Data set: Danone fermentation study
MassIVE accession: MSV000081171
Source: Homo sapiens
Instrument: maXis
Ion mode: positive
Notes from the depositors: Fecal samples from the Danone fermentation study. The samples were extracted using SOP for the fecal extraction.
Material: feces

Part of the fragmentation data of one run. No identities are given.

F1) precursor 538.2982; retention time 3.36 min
(87.0432,113), (89.0591,109),
(102.0722,75), (133.0880,125),
(134.0947,81), (155.0981,133),
(166.0986,75), (177.1159,178),
(188.0995,93), (193.1620,71),
(199.1228,73), (206.0913,85),
(227.0926,77), (253.0174,93),
(254.1441,81), (298.6782,69),
(314.1957,85), (327.1913,69),
(337.0955,135), (369.0518,67),
(370.0838,67), (377.1648,69),
(498.8077,71), (527.3007,73),
(535.3079,81), (535.8172,135),
(536.3266,204), (538.3027,999)

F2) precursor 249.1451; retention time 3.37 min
(105.0349,78), (121.0629,74),
(129.0514,102), (149.0598,56),
(156.0394,81), (163.0798,99),
(165.0870,50), (177.0776,90),
(178.0424,65), (179.0020,164),
(189.0046,65), (191.0944,53),
(198.1451,53), (199.0678,78),
(203.9306,65), (206.9141,68),
(222.0450,62), (224.7425,59),
(249.1463,999)

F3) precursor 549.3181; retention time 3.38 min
(89.0583,99), (117.0915,17),
(133.0869,95), (134.0879,18),
(166.0029,14), (177.1108,69),
(181.0512,15), (188.1025,41),
(199.1261,40), (210.1146,47),
(221.1384,40), (232.1267,21),
(233.0785,173), (237.1120,12),
(265.1697,18), (266.0911,13),
(298.1691,18), (298.6748,17),
(303.1200,16), (309.1889,17),
(337.1038,999), (338.1070,199),
(339.1081,24), (451.1429,14),
(471.1914,15), (546.7933,15),
(547.3428,20), (549.3238,25)

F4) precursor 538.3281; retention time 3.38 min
(89.0599,999), (102.0680,126),
(117.0938,89), (131.0717,92),
(133.0856,710), (134.0892,105),
(146.0905,87), (155.0984,277),
(164.1042,92), (168.1075,87),
(177.1129,385), (199.1241,178),
(221.1385,357), (225.1104,65),
(232.1295,81), (243.1521,80),
(259.0940,78), (265.1714,173),
(282.0494,71), (320.1192,81),
(325.1259,128), (331.1045,66),
(337.1015,375), (338.1151,80),
(377.1369,101), (443.1938,74),
(536.2768,120), (536.3151,99)

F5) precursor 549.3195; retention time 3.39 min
(87.0462,12), (89.0608,76),
(133.0840,108), (144.0773,32),
(166.0930,65), (177.1026,23),
(188.1059,65), (197.0116,16),
(210.1228,13), (219.1229,13),
(221.1385,33), (233.0786,146),
(233.1199,20), (234.0844,19),
(237.1068,13), (252.1713,16),
(254.1438,16), (277.1349,13),
(285.0630,16), (309.1884,17),
(319.1916,14), (337.1049,999),
(337.1899,18), (338.1077,260),
(339.1085,36), (344.6508,13),
(392.9909,16), (451.1708,13)

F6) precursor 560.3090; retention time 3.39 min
(89.0577,92), (133.0874,56),
(149.0450,37), (166.0902,32),
(177.1074,49), (198.1101,32),
(233.0725,34), (252.1339,44),
(254.1328,45), (276.1552,53),
(276.2185,35), (298.6744,53),
(337.1024,53), (338.1181,33),
(343.3025,35), (349.1818,37),
(391.1950,32), (397.2154,32),
(415.1090,40), (547.5295,36),
(549.2943,40), (549.3240,42),
(549.8204,85), (557.2926,91),
(557.3422,39), (557.8297,125),
(558.3410,36), (560.3093,999)

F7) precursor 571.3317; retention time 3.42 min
(87.0414,79), (89.0587,572),
(133.0853,999), (155.1022,105),
(166.0903,304), (177.1120,379),
(184.0724,210), (188.0800,82),
(188.1057,157), (210.1151,176),
(221.1352,96), (232.1273,167),
(233.0766,92), (254.1480,109),
(275.1836,90), (276.1536,97),
(287.1446,75), (337.0988,161),
(365.1336,450), (366.1374,79),
(391.2228,79), (399.1440,75),
(407.0631,69), (427.2276,79),
(568.3117,172), (568.8615,90),
(569.2922,69), (571.3258,187)

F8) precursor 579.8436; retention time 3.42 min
(89.0595,536), (133.0867,597),
(149.0599,218), (151.0430,190),
(153.0843,206), (156.0868,212),
(166.0905,335), (177.1131,463),
(240.1124,296), (251.0818,251),
(267.1395,279), (267.1591,525),
(337.1056,999), (338.1149,268),
(339.1453,223), (341.7208,212),
(352.1318,296), (366.1474,380),
(368.2485,212), (489.1747,212),
(512.0800,195), (522.7927,206),
(568.8627,195), (569.3577,212),
(571.3300,447), (571.8311,474),
(577.8732,218), (578.2746,206)

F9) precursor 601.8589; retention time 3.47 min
(124.0788,799), (133.0863,999),
(149.0609,495), (178.9928,356),
(205.0933,400), (218.1545,269),
(245.0737,313), (261.1099,400),
(264.1538,278), (285.0709,287),
(289.1065,973), (291.1706,460),
(300.1142,269), (332.0441,321),
(337.1054,573), (338.1430,287),
(354.2131,278), (355.8709,313),
(461.1263,374), (496.7679,278),
(509.2039,278), (521.1093,339),
(582.8605,313), (593.3324,382),
(593.8521,617), (599.3538,278),
(600.3249,417), (601.8587,938)

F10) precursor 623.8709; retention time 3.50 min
(133.0868,204), (177.1115,226),
(188.1074,102), (210.1131,83),
(219.1161,89), (225.1402,110),
(289.1521,96), (301.1487,172),
(302.1585,135), (327.1318,83),
(327.1840,83), (329.1520,96),
(337.1127,96), (343.0205,83),
(343.1618,285), (344.1722,517),
(365.1355,147), (468.2466,619),
(469.2531,143), (470.2533,152),
(540.0010,89), (593.3328,999),
(594.3010,85), (594.3413,212),
(595.3439,89), (615.3584,170),
(621.3449,89), (622.0383,332)

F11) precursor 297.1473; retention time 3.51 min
(81.0727,148), (83.0859,894),
(107.0501,395), (126.0899,999),
(132.0926,98), (133.0669,101),
(135.0440,246), (137.0643,170),
(152.0688,166), (166.0836,449),
(182.0838,166), (197.1050,246),
(207.0525,98), (208.1888,148),
(212.1322,174), (213.1394,195),
(225.0889,355), (225.1370,246),
(227.1503,221), (257.2459,101),
(268.1662,98), (270.1297,228),
(273.1420,109), (279.1383,228),
(280.1541,163), (285.1608,206),
(295.1568,192), (297.1459,554)

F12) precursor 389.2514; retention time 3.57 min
(126.1331,19), (131.0536,24),
(140.0056,23), (163.1123,16),
(168.0194,18), (171.0434,18),
(177.0447,21), (185.0933,17),
(194.0612,17), (197.0150,16),
(200.0268,25), (206.0652,16),
(209.0881,16), (215.0224,24),
(218.0684,24), (221.0561,16),
(285.0623,24), (289.1504,24),
(293.1110,18), (311.1410,22),
(319.1145,41), (337.1047,29),
(337.2183,19), (344.9549,19),
(369.1219,21), (370.2654,26),
(372.1423,19), (389.2511,999)

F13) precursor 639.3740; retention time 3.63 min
(210.1174,87), (225.1397,164),
(228.1531,83), (239.0899,83),
(245.1250,121), (285.1613,300),
(297.0172,78), (301.1610,155),
(329.1484,143), (335.1941,94),
(337.1078,85), (343.1632,280),
(344.1373,99), (344.1703,551),
(373.1562,81), (390.8978,94),
(435.2485,85), (466.2396,83),
(467.1926,155), (467.2472,114),
(468.2509,999), (469.2571,515),
(591.3290,81), (593.3325,833),
(594.3419,211), (595.3322,123),
(636.3434,105), (639.3793,959)

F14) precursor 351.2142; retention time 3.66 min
(105.0332,25), (141.0888,34),
(151.0926,35), (192.1134,40),
(201.1347,29), (203.1172,25),
(207.1327,35), (211.0192,23),
(230.9635,23), (231.0528,26),
(233.0659,37), (240.0935,24),
(249.2036,24), (257.1860,27),
(258.0703,25), (303.1735,24),
(303.2007,32), (314.0529,23),
(319.1971,28), (331.0604,23),
(331.1848,23), (332.2194,25),
(333.1999,37), (349.0918,33),
(349.1589,64), (349.1953,137),
(349.2953,35), (351.2135,999)

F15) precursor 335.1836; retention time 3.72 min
(111.9024,33), (135.0438,33),
(149.0280,25), (149.0571,168),
(150.0403,21), (150.0654,28),
(151.1152,24), (159.0795,29),
(166.0664,21), (178.9849,21),
(196.0994,24), (205.0344,21),
(211.0724,25), (212.9276,25),
(215.0219,40), (233.1127,23),
(237.0900,27), (257.0553,28),
(267.0614,22), (286.2623,30),
(291.1453,33), (299.1257,21),
(304.1378,21), (331.2219,22),
(332.2233,24), (332.7187,29),
(333.0981,29), (335.1853,999)

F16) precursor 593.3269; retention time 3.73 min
(121.1026,90), (152.0723,95),
(164.0320,75), (197.0987,75),
(201.0622,90), (212.1293,100),
(238.1324,75), (277.1137,80),
(285.1606,95), (293.1898,83),
(299.1737,693), (300.1857,454),
(301.1691,118), (335.1847,80),
(337.1020,196), (345.1789,110),
(365.1336,494), (366.1479,173),
(425.2675,138), (426.2660,110),
(467.2343,80), (469.2531,103),
(470.2707,284), (515.3176,80),
(531.7287,88), (569.9770,148),
(591.3130,301), (593.3345,999)

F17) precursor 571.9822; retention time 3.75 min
(80.0545,84), (102.0680,95),
(165.0652,90), (185.0235,109),
(199.0772,100), (225.1069,81),
(232.1337,90), (233.0891,103),
(234.0824,92), (261.1120,217),
(268.0307,114), (271.1059,109),
(285.0627,100), (300.0066,76),
(324.0519,92), (337.1091,285),
(348.0656,76), (365.1337,999),
(366.1389,212), (371.2355,84),
(374.7479,106), (386.1152,98),
(403.6755,92), (415.1368,95),
(439.2476,90), (510.0674,81),
(557.0488,98), (570.3382,100)

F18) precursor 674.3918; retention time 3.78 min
(95.0475,63), (163.0753,144),
(175.1470,62), (193.0918,72),
(243.1857,79), (245.1733,67),
(257.1246,97), (319.1874,62),
(337.1017,413), (343.1671,56),
(363.2190,88), (365.0844,58),
(365.1366,848), (411.2155,63),
(423.2148,144), (424.2242,95),
(425.1313,56), (429.6788,63),
(432.1581,58), (453.2341,56),
(465.2523,58), (467.2315,93),
(495.2285,56), (549.3038,150),
(550.3101,142), (611.2873,58),
(672.3691,83), (674.3925,999)

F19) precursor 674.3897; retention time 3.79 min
(121.0715,111), (131.0893,98),
(149.0568,104), (162.0548,117),
(163.0770,176), (189.0721,91),
(195.1170,127), (200.1328,111),
(203.0076,107), (203.0491,91),
(231.0550,104), (330.2711,104),
(337.1043,488), (362.1711,98),
(363.2017,120), (365.1353,999),
(424.2237,153), (429.1501,91),
(434.2105,91), (464.1687,94),
(505.2832,163), (540.6816,101),
(549.3025,335), (551.3074,111),
(597.3697,156), (617.0823,101),
(637.2913,101), (674.3904,879)

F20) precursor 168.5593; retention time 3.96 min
(89.0610,52), (96.9960,69),
(105.0333,999), (106.0410,42),
(112.9961,59), (114.0419,62),
(131.0059,79), (131.1333,79),
(133.0168,192), (135.1265,54),
(141.0532,66), (151.0285,84),
(157.0514,143), (166.0559,177)

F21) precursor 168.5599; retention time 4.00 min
(84.9598,69), (96.9973,97),
(105.0336,999), (109.0251,71),
(112.9914,119), (116.0140,48),
(117.0882,74), (118.9416,53),
(131.0052,114), (133.0150,114),
(147.0349,48), (148.0455,66),
(155.0725,76), (157.0104,61),
(157.0533,447), (160.9933,53),
(161.9944,48), (166.0556,397),
(167.0583,69)

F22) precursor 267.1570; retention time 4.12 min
(119.0844,65), (135.0795,62),
(136.0756,79), (139.0655,70),
(151.1273,73), (169.0345,62),
(173.0067,73), (175.1490,51),
(177.0101,68), (181.1260,95),
(183.1052,65), (194.1419,79),
(197.0295,84), (205.0797,87),
(210.0796,49), (214.9970,57),
(215.0237,135), (220.1083,57),
(233.1732,54), (237.0796,84),
(239.0973,62), (248.1745,87),
(249.1461,127), (249.2115,60),
(254.1096,116), (257.0689,95),
(263.0679,57), (267.1575,999)

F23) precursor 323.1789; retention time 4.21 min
(81.0315,46), (107.0470,49),
(125.0965,37), (129.0515,37),
(150.0919,49), (150.1228,49),
(161.0962,40), (176.9139,51),
(181.0181,37), (183.0336,39),
(190.0769,63), (211.2093,46),
(215.0268,56), (221.1210,40),
(222.1171,47), (246.2901,42),
(247.1256,81), (257.0667,53),
(261.1276,37), (268.0935,37),
(275.1127,86), (282.9803,53),
(295.1233,49), (300.8752,42),
(307.2096,39), (313.0540,53),
(321.1588,55), (323.1825,999)

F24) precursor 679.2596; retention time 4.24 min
(124.0546,19), (126.1018,17),
(168.0626,15), (182.1657,18),
(216.1291,15), (313.6885,18),
(333.0582,15), (334.1218,21),
(335.2156,16), (337.1032,460),
(338.1040,68), (339.1105,24),
(347.1718,18), (353.2229,15),
(361.2051,15), (363.1784,19),
(365.1362,999), (366.1382,121),
(367.1127,15), (367.1484,18),
(481.7538,34), (554.2384,20),
(559.6980,17), (631.8636,16),
(635.2505,15), (643.2161,16),
(660.8083,24), (664.1923,17)

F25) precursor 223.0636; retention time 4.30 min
(105.0337,201), (107.0408,163),
(154.9394,119), (156.9657,145),
(161.1296,113), (167.0074,170),
(184.1011,119), (190.9884,107),
(199.0701,107), (200.0515,176),
(209.0132,528), (210.9917,151),
(215.0199,201), (221.1559,113),
(223.0619,999)

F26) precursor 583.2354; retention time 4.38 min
(127.0739,58), (135.0771,60),
(143.0855,152), (147.0821,54),
(149.0590,54), (154.9400,61),
(165.0893,104), (201.1249,175),
(208.1105,52), (211.1319,60),
(252.1376,56), (331.9508,61),
(337.1050,81), (338.1138,56),
(365.1374,79), (432.3810,69),
(450.6761,63), (458.2091,54),
(463.2002,165), (464.2015,60),
(479.6755,71), (523.1994,104),
(528.4970,61), (539.9933,63),
(563.3265,108), (563.9101,58),
(580.3635,88), (583.2331,999)

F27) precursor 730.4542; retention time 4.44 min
(121.0682,44), (123.8487,44),
(132.0933,44), (223.1407,42),
(246.0610,44), (260.2798,48),
(294.1331,40), (313.0969,40),
(313.1989,164), (327.1521,58),
(337.1052,61), (343.1617,48),
(344.8950,45), (357.0534,40),
(358.1296,61), (365.0233,51),
(371.1565,78), (478.2722,57),
(480.2857,160), (519.0480,42),
(549.1630,41), (600.7938,52),
(605.3698,151), (606.3786,78),
(688.0145,41), (727.3915,44),
(728.4409,78), (730.4555,999)

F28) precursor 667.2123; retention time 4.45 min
(105.9150,17), (127.0710,14),
(141.0889,17), (245.1558,13),
(264.1329,13), (298.1549,13),
(314.2307,18), (331.1935,14),
(337.0258,17), (337.0609,30),
(337.1050,473), (337.1941,22),
(338.1069,107), (339.1079,19),
(353.1003,999), (354.1064,166),
(354.2426,16), (355.1161,22),
(360.1169,18), (364.1770,15),
(365.1384,19), (399.1016,16),
(404.3304,14), (489.2061,19),
(562.5999,15), (576.3586,17),
(598.7133,22), (663.3985,15)

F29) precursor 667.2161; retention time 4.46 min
(337.1060,453), (338.1099,140),
(339.1088,28), (353.1000,999),
(354.1036,171), (355.1078,33)

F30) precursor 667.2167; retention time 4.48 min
(133.9689,10), (268.1485,12),
(280.0393,11), (336.9688,11),
(337.0589,16), (337.1031,558),
(338.1033,74), (339.0995,12),
(353.0204,17), (353.0995,999),
(353.1951,17), (353.2628,12),
(354.1034,228), (355.1057,56),
(461.1564,10), (512.3516,11),
(544.6603,12), (571.2097,12),
(586.7127,12)

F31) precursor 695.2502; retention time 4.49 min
(228.1783,82), (263.2064,77),
(272.8463,82), (278.1194,85),
(295.0182,90), (335.0040,85),
(335.1317,90), (337.1028,139),
(338.1023,95), (341.1193,80),
(353.0973,999), (354.1024,190),
(355.1123,113), (365.1385,623),
(365.1830,82), (366.1445,270),
(369.2057,85), (370.0748,80),
(381.1898,103), (383.1724,111),
(387.7031,98), (391.6736,80),
(466.9456,90), (526.3166,100),
(539.0588,108), (595.2872,98),
(603.1201,80), (693.3160,95)

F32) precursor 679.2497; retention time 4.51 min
(101.0572,17), (140.0821,22),
(146.0528,16), (147.1214,16),
(163.0713,36), (243.1119,21),
(261.1051,18), (267.1741,17),
(285.0701,29), (333.1546,17),
(337.0530,20), (337.1056,534),
(338.1126,83), (353.1029,103),
(354.1074,26), (365.1362,999),
(366.0948,18), (366.1403,241),
(367.1440,32), (367.1795,18),
(401.2522,17), (420.9810,17),
(448.2660,16), (465.2202,17),
(504.2683,19), (562.5049,21),
(659.0520,18), (677.3547,23)

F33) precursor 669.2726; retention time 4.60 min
(79.0549,55), (120.0853,50),
(157.0651,50), (224.1028,50),
(241.1227,49), (271.0668,64),
(302.1774,56), (327.1434,64),
(333.2122,49), (335.1124,67),
(337.1042,663), (338.1121,199),
(352.2180,55), (353.1000,654),
(354.0975,141), (355.0989,61),
(369.1643,93), (429.1863,58),
(445.1464,50), (445.2544,52),
(490.2157,52), (549.2244,185),
(549.2642,58), (550.2369,75),
(609.2335,175), (610.2501,61),
(647.6779,55), (669.2776,999)

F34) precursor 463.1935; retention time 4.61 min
(84.0431,49), (135.1162,53),
(141.1284,47), (148.9866,47),
(150.0644,49), (163.0751,56),
(199.0809,77), (214.1301,69),
(223.1462,56), (233.0778,66),
(247.0862,49), (290.2023,58),
(291.1581,66), (300.1201,53),
(318.0971,66), (321.1321,47),
(331.1952,51), (338.1142,60),
(356.9899,60), (363.1098,54),
(363.3120,54), (383.6656,64),
(412.7912,49), (413.2510,51),
(442.3129,54), (443.2494,49),
(461.2571,148), (463.1944,999)

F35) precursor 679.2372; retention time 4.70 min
(119.0864,21), (154.0770,20),
(172.9436,21), (216.0650,21),
(255.1787,20), (268.7212,43),
(287.1160,22), (317.0970,20),
(335.2234,21), (337.1056,378),
(338.1140,35), (343.0367,22),
(361.2320,21), (365.1352,999),
(366.1389,218), (367.1335,35),
(368.2424,24), (381.2170,21),
(399.0050,20), (414.1415,24),
(418.2350,23), (434.2270,21),
(440.1677,24), (443.4979,21),
(479.2670,29), (520.9693,20),
(675.4006,22), (677.1096,23)

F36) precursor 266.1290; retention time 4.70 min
(82.9859,162), (90.0248,138),
(110.9733,220), (113.0975,127),
(114.0079,234), (140.0052,579),
(146.0894,179), (154.0021,241),
(154.9669,162), (155.0461,334),
(163.0066,999), (165.0413,176),
(177.0550,121), (182.0315,623),
(183.1974,141), (184.0156,165),
(189.0438,117), (191.0376,331),
(197.0142,210), (203.0765,121),
(210.0178,121), (210.0645,489),
(219.0516,493), (237.0628,276),
(238.0976,579), (239.0995,121),
(247.1517,117), (266.1277,193)

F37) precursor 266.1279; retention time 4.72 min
(89.0245,353), (90.0264,273),
(97.0691,139), (116.9956,143),
(128.9860,189), (140.0065,525),
(149.0078,277), (149.0535,147),
(154.0014,999), (155.0460,189),
(161.0502,193), (163.0069,529),
(163.0741,227), (182.0352,659),
(183.0349,164), (190.9886,290),
(191.0371,802), (191.0712,197),
(201.0433,302), (208.9955,252),
(210.0636,760), (211.0649,264),
(219.0554,735), (221.0694,147),
(237.0666,680), (238.0926,323),
(248.1568,210), (266.1266,239)

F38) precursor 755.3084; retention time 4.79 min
(167.0922,52), (183.1163,52),
(195.1162,95), (197.0222,42),
(253.1549,128), (258.0409,41),
(391.2836,39), (407.2324,39),
(415.2215,37), (419.2066,43),
(437.1808,37), (443.2995,42),
(447.1045,42), (447.2047,43),
(455.2078,70), (475.1242,41),
(515.2164,53), (575.2446,155),
(579.6144,53), (591.2748,42),
(635.2691,94), (636.2604,37),
(695.2928,218), (696.2884,71),
(696.3325,47), (697.3020,67),
(737.3439,39), (755.3144,999)

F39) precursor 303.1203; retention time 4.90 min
(89.0239,49), (123.1146,60),
(127.0364,60), (142.9465,142),
(147.0402,57), (149.0609,112),
(155.0345,71), (159.0771,60),
(163.0750,73), (163.1104,87),
(179.0011,98), (190.0982,98),
(207.0113,54), (223.0994,60),
(226.0739,73), (240.0511,57),
(249.2162,46), (262.0393,71),
(265.0903,44), (265.7318,54),
(267.1607,63), (267.8938,79),
(274.1191,57), (281.1078,73),
(292.1316,54), (301.0971,84),
(301.2100,54), (303.1176,999)

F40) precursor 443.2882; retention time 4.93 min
(143.1068,52), (145.1041,70),
(163.0796,60), (165.1294,58),
(196.0839,52), (221.0589,54),
(221.0847,70), (228.0336,52),
(233.0784,88), (234.0744,76),
(235.1231,50), (245.0631,52),
(246.9465,48), (287.0692,58),
(328.0454,52), (329.1279,60),
(331.1658,46), (344.9993,48),
(354.2197,62), (365.0370,56),
(378.1201,58), (380.8424,52),
(388.0345,52), (407.1034,76),
(425.2263,52), (441.2106,50),
(441.5034,84), (443.2891,999)

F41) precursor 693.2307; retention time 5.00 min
(94.0404,67), (129.0778,65),
(149.0609,72), (154.9869,84),
(173.0945,72), (201.1266,77),
(221.1215,77), (263.0828,72),
(336.9975,77), (337.1037,999),
(338.1078,82), (365.1332,171),
(371.1338,82), (376.9848,67),
(379.1160,236), (381.1390,77),
(401.2610,99), (421.2091,77),
(451.0565,65), (455.1165,79),
(493.3107,67), (537.7449,67),
(546.0501,75), (581.0886,82),
(589.3374,79), (642.8314,87),
(683.0591,75), (691.4767,67)

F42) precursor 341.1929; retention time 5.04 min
(95.0141,34), (105.0336,347),
(121.0262,34), (127.1037,31),
(136.9256,41), (144.9340,50),
(148.1733,43), (149.0609,53),
(163.0338,44), (163.0753,999),
(190.1138,38), (209.1493,55),
(244.1391,62), (255.0754,37),
(261.1094,37), (280.2590,32),
(307.1346,35), (319.1624,37),
(321.1559,34), (324.2999,41),
(326.8813,43), (338.1080,53),
(339.0606,40), (339.1122,308),
(339.2036,62), (339.2354,56),
(339.2891,38), (341.1905,558)

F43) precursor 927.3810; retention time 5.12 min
(167.0837,80), (168.0893,42),
(179.0822,71), (207.1181,75),
(217.1213,39), (219.1145,36),
(247.1473,69), (247.9328,36),
(321.9300,39), (365.2153,71),
(366.2139,51), (384.2066,37),
(488.1161,36), (528.3329,40),
(627.2708,61), (687.3065,42),
(747.3302,118), (748.3145,43),
(807.3497,74), (808.3405,45),
(867.3611,93), (868.3408,100),
(869.3629,38), (887.7977,36),
(923.0146,274), (924.0056,105),
(925.0056,56), (927.3839,999)

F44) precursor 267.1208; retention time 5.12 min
(82.0732,80), (83.0482,84),
(107.0481,117), (109.1034,100),
(148.1235,94), (151.1133,67),
(164.1170,130), (179.0103,124),
(186.0968,63), (197.0153,110),
(206.9315,87), (211.0726,97),
(217.1587,67), (245.0260,87),
(245.1021,117), (249.1465,70),
(249.1895,90), (267.1183,999)

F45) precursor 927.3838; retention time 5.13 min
(117.0703,29), (131.0843,28),
(145.1024,32), (193.1004,41),
(195.1171,32), (196.1237,29),
(246.9229,32), (305.1902,48),
(306.1894,39), (308.1792,28),
(366.2132,30), (567.2540,50),
(569.2631,33), (627.2758,62),
(687.3107,66), (688.2996,30),
(747.2999,37), (748.3351,68),
(791.0019,59), (807.3457,96),
(808.3414,43), (867.3668,168),
(868.2906,37), (868.3624,78),
(913.8654,29), (923.0143,387),
(924.0205,59), (927.3859,999)

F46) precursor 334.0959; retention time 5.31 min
(105.0333,122), (106.0360,10),
(149.0592,999), (150.0628,123),
(179.0020,22), (197.0116,30),
(215.0229,37), (267.0543,10),
(285.0656,11), (334.0965,274)

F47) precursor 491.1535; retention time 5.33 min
(105.0335,70), (149.0594,146),
(150.0634,14), (160.9906,17),
(179.0007,30), (197.0124,48),
(215.0228,41), (267.0532,14),
(285.0639,23), (334.0968,999),
(335.1002,80), (336.0957,24),
(371.0790,32), (389.0883,15),
(475.1060,71), (476.1119,20)

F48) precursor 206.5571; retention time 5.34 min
(77.0411,51), (93.0021,48),
(95.0562,57), (105.0339,999),
(106.0378,137), (119.0704,29),
(124.0882,101), (137.0109,33),
(150.9824,144), (160.9915,46),
(163.0065,41), (163.2086,27),
(165.1187,190), (166.0989,48),
(168.9930,82), (179.0024,219),
(182.9876,36), (186.0267,39),
(189.1173,29), (195.0444,195),
(196.1162,60), (197.0122,470),
(198.0168,31), (204.0540,190)

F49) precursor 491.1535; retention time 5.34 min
(105.0333,83), (149.0598,186),
(150.0631,21), (160.9909,20),
(179.0028,36), (197.0121,47),
(215.0231,45), (267.0540,12),
(285.0655,18), (334.0966,999),
(335.0995,106), (336.0919,21),
(345.0657,10), (371.0822,33),
(389.0909,24), (475.1070,82),
(476.1099,24)

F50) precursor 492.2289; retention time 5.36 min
(105.0333,62), (149.0598,231),
(150.0632,24), (160.9910,41),
(179.0033,44), (197.0134,43),
(215.0238,53), (267.0514,12),
(285.0668,22), (334.0967,999),
(335.0996,126), (336.0961,26),
(345.0649,10), (371.0803,34),
(389.0908,35), (475.1071,105),
(476.1031,21)

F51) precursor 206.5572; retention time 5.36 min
(77.0329,51), (77.0409,58),
(95.0496,37), (105.0115,57),
(105.0338,999), (117.0025,42),
(118.0805,55), (127.0799,55),
(133.1031,41), (147.1136,41),
(150.9696,28), (150.9879,80),
(160.9883,74), (165.1118,230),
(169.0049,41), (177.0373,51),
(178.1124,44), (179.0102,103),
(179.1456,55), (180.0038,32),
(182.1283,60), (186.0263,46),
(191.0620,44), (195.0444,120),
(195.2396,46), (197.0103,226),
(203.9823,60), (204.0569,88)
